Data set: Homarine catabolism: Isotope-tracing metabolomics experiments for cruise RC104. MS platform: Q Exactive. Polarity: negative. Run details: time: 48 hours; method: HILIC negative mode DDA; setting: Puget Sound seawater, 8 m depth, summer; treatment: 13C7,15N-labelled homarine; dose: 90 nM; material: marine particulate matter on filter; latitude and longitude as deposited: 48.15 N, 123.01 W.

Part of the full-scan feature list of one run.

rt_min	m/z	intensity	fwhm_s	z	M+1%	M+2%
7.85	165.0771	2.4e4	17	-	-	-
7.85	135.0664	2.3e4	10	-	-	-
7.85	121.0031	1.8e4	56	-	-	-
7.85	95.0601	1.8e4	23	-	-	-
7.85	101.0343	1.7e4	74	-	-	-
7.85	117.0188	1.7e4	12	-	-	-
7.85	104.0241	1.7e4	19	-	-	-
7.85	152.0454	1.6e4	15	-	-	-
7.85	158.0713	1.5e4	7	-	-	-
7.85	112.0391	1.5e4	69	-	-	-
7.85	115.0055	1.5e4	19	-	-	-
7.85	108.0384	1.4e4	34	-	-	-
7.85	127.0501	1.3e4	24	-	-	-
7.87	129.0306	1.5e4	16	-	-	-
7.89	76.9867	2.5e4	14	-	-	-
7.89	230.1139	2.3e4	31	-	-	-
7.89	113.0231	1.7e4	24	-	-	-
7.89	140.0454	1.7e4	16	-	-	-
7.91	88.0391	8.1e4	35	-	-	-
7.91	160.0604	7.6e4	24	-	-	-
7.91	66.0084	4.7e4	17	-	-	-
7.91	139.0501	3.6e4	19	-	-	-
7.91	335.1308	2.4e4	14	-	-	-
7.91	185.0922	1.6e4	36	-	-	-
7.94	143.0702	1.9e4	19	-	-	-
7.94	258.0442	1.9e4	31	-	-	-
7.94	174.0612	1.8e4	11	-	-	-
7.96	161.0444	9.0e4	23	-	-	-
7.96	106.9795	4.5e4	20	-	-	-
7.98	146.9722	3.7e4	22	-	-	-
7.98	134.8637	3.3e4	76	-	-	-
7.98	150.0161	2.5e4	40	-	-	-
7.98	139.9744	1.7e4	36	-	-	-
8.00	164.9703	4.8e4	26	-	-	-
8.00	125.9895	3.4e4	21	-	-	-
8.00	129.0311	3.1e4	18	-	-	-
8.00	122.9745	2.6e4	13	-	-	-
8.02	227.2010	2.3e4	13	-	-	-
8.02	302.1355	2.0e4	18	-	-	-
8.04	61.0168	4.9e4	8	-	-	-
8.04	209.9682	4.2e4	19	-	-	-
8.04	111.0187	3.4e4	45	-	-	-
8.04	143.9145	2.9e4	99	-	-	-
8.04	138.0297	1.8e4	13	-	-	-
8.06	170.9959	9.1e4	20	-	-	-
8.06	105.9881	5.8e4	78	-	-	-
8.06	131.0351	5.3e4	12	-	-	-
8.06	204.9630	2.5e4	24	-	-	-
8.06	144.9566	2.3e4	18	-	-	-
8.06	134.0479	1.7e4	31	-	-	-
8.06	180.9481	1.7e4	10	-	-	-
8.08	61.1150	1.0e5	19	-	-	-
8.08	211.2788	5.2e4	16	-	-	-
8.08	79.9560	4.3e4	21	-	-	-
8.11	166.0500	2.4e4	18	-	-	-
8.11	103.9189	2.0e4	66	-	-	-
8.13	148.0426	8.5e4	21	-	-	-
8.13	196.0610	1.8e4	18	-	-	-
8.13	144.0654	1.7e4	30	-	-	-
8.13	112.9842	1.4e4	38	-	-	-
8.15	82.0478	2.0e4	32	-	-	-
8.18	267.0733	7.5e4	14	1	19	-
8.18	168.0143	2.3e4	29	-	-	-
8.18	166.9564	1.3e4	10	-	-	-
8.19	159.8858	1.7e4	33	-	-	-
8.19	103.0387	1.5e4	35	-	-	-
8.21	162.0411	2.2e4	16	-	-	-
8.23	130.0398	6.9e4	6	-	-	-
8.23	210.0775	1.6e4	25	-	-	-
8.23	212.0267	1.6e4	13	-	-	-
8.23	89.0132	1.5e4	13	-	-	-
8.25	129.0310	2.7e4	5	-	-	-
8.25	135.0300	2.0e4	20	-	-	-
8.28	121.0282	2.8e4	27	-	-	-
8.28	268.0707	1.6e4	13	-	-	-
8.30	86.0234	6.4e4	76	-	-	-
8.30	139.0154	3.8e4	38	-	-	-
8.30	100.0390	2.7e4	55	-	-	-
8.30	137.9855	1.8e4	24	-	-	-
8.30	164.0455	1.7e4	9	-	-	-
8.30	140.0454	1.6e4	22	-	-	-
8.30	158.0713	1.4e4	12	-	-	-
8.32	105.0445	1.2e5	26	-	-	-
8.32	131.0351	1.1e5	11	-	-	-
8.32	133.0508	1.0e5	11	-	-	-
8.32	134.0347	9.3e4	25	-	-	-
8.32	118.0398	9.3e4	11	-	-	-
8.32	148.0505	9.2e4	26	-	-	-
8.32	130.0398	8.8e4	6	-	-	-
8.32	123.0551	8.7e4	26	-	-	-
8.32	159.0666	8.0e4	8	-	-	-
8.32	157.0510	7.9e4	11	-	-	-
8.32	121.0507	7.7e4	20	-	-	-
8.32	175.0616	5.3e4	7	-	-	-
8.32	186.0776	5.3e4	25	-	-	-
8.32	146.0712	4.8e4	11	-	-	-
8.32	212.1306	4.6e4	35	-	-	-
8.32	96.0553	4.1e4	22	-	-	-
8.32	90.0084	3.7e4	12	-	-	-
8.32	198.0779	3.7e4	8	-	-	-
